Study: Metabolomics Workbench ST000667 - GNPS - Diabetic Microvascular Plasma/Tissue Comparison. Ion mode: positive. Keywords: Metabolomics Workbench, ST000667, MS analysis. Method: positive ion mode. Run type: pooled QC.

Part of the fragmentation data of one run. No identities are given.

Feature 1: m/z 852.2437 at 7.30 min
strong (>30%): 355.0691 371.1011 852.2404
medium (5-30%): 281.0545 297.0861 341.0144 429.0903 445.1191 794.6068
weak (<5%): 73.0523 149.0503 184.0752 184.0882 185.0806 223.0666 225.0509 266.9957 299.0691 356.0704 357.0601 359.0298 372.1053 415.0323 431.0906 447.1149 503.1064 519.1276 791.5023 793.6299

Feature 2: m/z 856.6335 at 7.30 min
strong (>30%): 856.6338
medium (5-30%): 184.0741 798.6266
weak (<5%): 431.0900 797.5739 797.6036

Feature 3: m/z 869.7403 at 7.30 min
strong (>30%): 811.6633
medium (5-30%): 184.0744

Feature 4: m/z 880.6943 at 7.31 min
strong (>30%): 822.6301
medium (5-30%): 184.0740 880.6833

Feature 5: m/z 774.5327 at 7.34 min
strong (>30%): 774.5338
medium (5-30%): 184.0742 633.5168 731.4874 731.5223
weak (<5%): 124.9995 164.0037 185.0740 307.3019 337.2687 392.2896 414.2724 463.2194 587.5338 605.5358 611.5293 650.5660 651.5430 772.2034

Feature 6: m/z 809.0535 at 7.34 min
strong (>30%): 625.5658 749.5595
medium (5-30%): 184.0756 624.5625 748.5495 788.6085
weak (<5%): 146.9812 724.5667 783.6174 785.6536

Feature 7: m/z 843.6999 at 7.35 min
strong (>30%): 785.6467
medium (5-30%): 184.0737 843.6975

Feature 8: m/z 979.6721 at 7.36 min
strong (>30%): 785.6485
medium (5-30%): 184.0738 979.6719

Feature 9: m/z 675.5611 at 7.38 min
strong (>30%): 59.0642 675.5623
medium (5-30%): 271.2056 279.1157 281.1326 287.0269 297.1251 493.1949
weak (<5%): 184.0766 213.1650 215.1432 223.0538 225.0654 241.0640 243.1687 325.0866 335.1870 343.0813 353.1981 417.1548 605.3581

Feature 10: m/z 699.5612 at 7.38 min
strong (>30%): 601.5182 699.5590
medium (5-30%): 59.0634 579.5302 579.5598 592.3741 601.5439 639.4917

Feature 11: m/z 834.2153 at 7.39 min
strong (>30%): 355.0701 371.1009 429.0877 445.1190 834.2122
medium (5-30%): 223.0643 266.9995 281.0517 297.0823 299.0616 341.0180 519.1368
weak (<5%): 207.0331 285.0101 359.0277 415.0356 447.0993 503.1058 650.5788 774.5711

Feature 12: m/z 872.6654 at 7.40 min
strong (>30%): 814.6264
medium (5-30%): 184.0735
weak (<5%): 439.2684

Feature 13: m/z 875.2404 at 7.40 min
strong (>30%): 875.2410
medium (5-30%): 59.0640
weak (<5%): 184.0736 816.6329 872.4258

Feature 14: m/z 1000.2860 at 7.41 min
strong (>30%): 1000.2802
medium (5-30%): 355.0688 357.0678 371.1005 429.0870 445.1196 965.2442
weak (<5%): 221.0856 223.0624 267.0002 281.0503 282.0522 283.0487 297.0869 299.0631 341.0186 342.0172 343.0138 356.0692 359.0262 372.1006 373.0971 415.0392 430.0874 431.0853 446.1194 447.1166 503.1035 504.1029 505.1031 519.1379 520.1332 521.1338

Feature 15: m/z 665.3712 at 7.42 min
strong (>30%): 567.2599 623.3212 665.3704
medium (5-30%): 159.0818 177.0926 215.1434 241.0623 259.0711 271.2085 279.1164 297.1247 305.0370 361.0952 485.2803 511.2021 549.2532
weak (<5%): 215.0842 315.1405 353.1754 417.1595 455.1412 493.1894

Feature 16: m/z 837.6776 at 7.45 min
strong (>30%): 837.6737
medium (5-30%): 184.0743 355.0688 356.0694 357.0681 371.1017 372.1011 373.1014
weak (<5%): 223.0730 266.9993 268.0023 268.9976 281.0511 282.0536 283.0478 297.0825 299.0714 341.0152 342.0185 343.0163 344.0143 358.0695 374.1000 429.0855 430.0875 431.0847 432.0872 445.1194 446.1201 447.1185 448.1176 654.5572 778.5424 778.5950 819.6827 821.6424

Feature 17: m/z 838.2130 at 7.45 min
strong (>30%): 838.2120
medium (5-30%): 184.0737 355.0702 356.0684 357.0669 371.0992 372.0996 373.0980 374.0994 447.1142
weak (<5%): 223.0634 224.0655 225.0610 266.9963 268.0011 268.9947 281.0475 282.0485 283.0493 299.0799 341.0168 342.0177 343.0133 358.0674 359.0636 375.0978 429.0846 430.0875 431.0859 432.0826 433.0840 445.1185 446.1189 448.1188 449.1104 821.6373

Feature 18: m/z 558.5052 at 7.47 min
strong (>30%): 523.4690
medium (5-30%): 285.2418 313.2730 558.5044
weak (<5%): 541.4773

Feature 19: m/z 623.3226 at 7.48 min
strong (>30%): 371.0547 623.3303
medium (5-30%): 325.2740 326.2820 329.0052 337.2867 374.1098 567.2554 588.5146 606.3149 606.3296 606.5013
weak (<5%): 339.2972 550.2621

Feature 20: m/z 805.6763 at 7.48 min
strong (>30%): 805.6687
medium (5-30%): 184.0729
weak (<5%): 125.0011 185.0758 186.0768 361.2728 387.2888 445.3282 664.5669 746.6064 747.6152 773.6420

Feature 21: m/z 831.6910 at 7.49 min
strong (>30%): 184.0732 773.6441 831.6872
weak (<5%): 772.6150

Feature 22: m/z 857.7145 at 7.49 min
strong (>30%): 799.6621
medium (5-30%): 184.0726 857.7090
weak (<5%): 797.6324

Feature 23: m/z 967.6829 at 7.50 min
strong (>30%): 773.6448
medium (5-30%): 184.0728 967.6724

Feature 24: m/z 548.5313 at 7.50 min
strong (>30%): 264.2664 548.5376
medium (5-30%): 236.2383 530.5289
weak (<5%): 282.2876 371.3498 518.5334 518.5632 531.4054

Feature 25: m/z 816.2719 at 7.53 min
strong (>30%): 184.0731 185.0760 612.5341 758.5730 809.5955
medium (5-30%): 59.0633 124.9970 638.5721 709.1712 736.5468 762.5742 795.6393 796.6269 810.6483 811.6646
weak (<5%): 612.5708

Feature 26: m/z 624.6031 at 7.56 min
strong (>30%): 589.5040 624.5980
medium (5-30%): 59.0637 327.2522 547.4681 548.5374 589.5515
weak (<5%): 81.0683 148.1299 221.0910 325.2631 326.2775 326.2915 337.2647 339.2938 353.2912 372.0529 379.2929 430.2854 437.3622 519.4404 606.5889 607.5068

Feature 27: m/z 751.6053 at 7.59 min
strong (>30%): 751.6005
medium (5-30%): 59.0637 589.4773 631.4481 691.4543 691.4821 734.5028
weak (<5%): 164.0229 184.0753 185.0755 253.0885 293.1751 321.1949 321.2076 391.2678 419.3065 419.3236 452.9690 610.5132 628.9852 669.2265 693.4356 693.4586 693.4839 693.5676 710.2772 721.4675

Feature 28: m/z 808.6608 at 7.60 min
strong (>30%): 628.6002 790.6502 808.6547
medium (5-30%): 262.2540 264.2691 610.5887 625.5176 646.6063
weak (<5%): 184.0730 612.6000 614.5380 749.4991 749.5448 750.6181

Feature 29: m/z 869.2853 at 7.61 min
strong (>30%): 809.6403 869.2874
medium (5-30%): 59.0637 184.0717 185.0760 617.1866 626.5842 750.5858 810.5632 810.6055 811.2057 811.6658 839.1123
weak (<5%): 124.9991 186.0906 598.6065 617.1522 686.5477 750.5321 750.5583 797.6180 808.6024 810.6324 811.0825 811.2324 811.6459 821.6443 822.6387 838.1353 839.1550 846.6307

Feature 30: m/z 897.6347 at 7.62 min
strong (>30%): 897.6436
medium (5-30%): 838.5739
weak (<5%): 184.0735 282.0498 341.0164 342.0192 355.0685 356.0710 371.1021 372.0958 430.0964 542.3259 692.6141 714.5860 753.5645 778.5386 778.5874 835.6592 837.5801 837.6660 837.7006 838.6610 839.6638 894.7798

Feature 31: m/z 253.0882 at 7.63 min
strong (>30%): 59.0638 116.9687 195.0363
medium (5-30%): 134.9784 253.0889
weak (<5%): 88.9375 114.9519 152.9884

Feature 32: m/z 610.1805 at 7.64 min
strong (>30%): 355.0693 610.1810
medium (5-30%): 221.0837 266.9989 281.0502 400.9830 415.0335 575.5008
weak (<5%): 73.0489 147.0657 149.0452 268.9776 285.0086 299.0607 313.2730 326.9653 337.2743 371.1009 489.0528 577.1221

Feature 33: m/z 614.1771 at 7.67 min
strong (>30%): 614.1838
medium (5-30%): 355.0679 357.0686 358.0681 359.0629
weak (<5%): 73.0470 149.0453 221.0812 221.0938 222.0827 223.0820 224.0862 266.9993 268.0092 268.9962 269.9963 270.9707 270.9996 281.0488 282.0434 283.0457 283.0635 284.0453 299.0652 356.0680 356.0815 371.0908 375.0871 402.9789 404.9929 417.0397 418.0345 419.0168 578.5160 581.1182 597.1458

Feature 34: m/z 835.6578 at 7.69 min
strong (>30%): 835.6613
medium (5-30%): 652.5966 776.5876
weak (<5%): 832.9798

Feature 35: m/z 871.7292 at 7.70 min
strong (>30%): 813.6791
medium (5-30%): 184.0740 871.7305

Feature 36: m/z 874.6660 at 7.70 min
strong (>30%): 816.6480 874.6643
medium (5-30%): 184.0732
weak (<5%): 441.2859 815.6816

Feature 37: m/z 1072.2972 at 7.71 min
strong (>30%): 355.0691 371.1000 429.0874 445.1186 503.1053 1037.2627 1072.2969
medium (5-30%): 221.0846 223.0641 266.9990 281.0515 297.0822 299.0612 341.0174 359.0280 415.0363 519.1371 577.1243 1021.2313
weak (<5%): 149.0453 207.0323 268.9768 285.0102 295.1029 369.1212 373.0779 593.1555 651.1417 667.1728 725.1580 741.1903 799.1751 815.2079 1068.8447

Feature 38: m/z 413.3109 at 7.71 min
strong (>30%): 232.9827 250.9984 293.0037 311.0177 413.3116
medium (5-30%): 148.8936 162.9441 180.9551 404.3050
weak (<5%): 148.9035 395.3112

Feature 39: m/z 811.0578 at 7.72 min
strong (>30%): 627.5835 751.5729
medium (5-30%): 626.5783 750.5732

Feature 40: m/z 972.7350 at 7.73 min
strong (>30%): 630.6138 954.7159 972.7252
medium (5-30%): 264.2675 612.6053 648.6284 912.6508
weak (<5%): 282.2779 582.3833 600.6172 792.6637 792.7018 810.6687 816.6411 914.5699
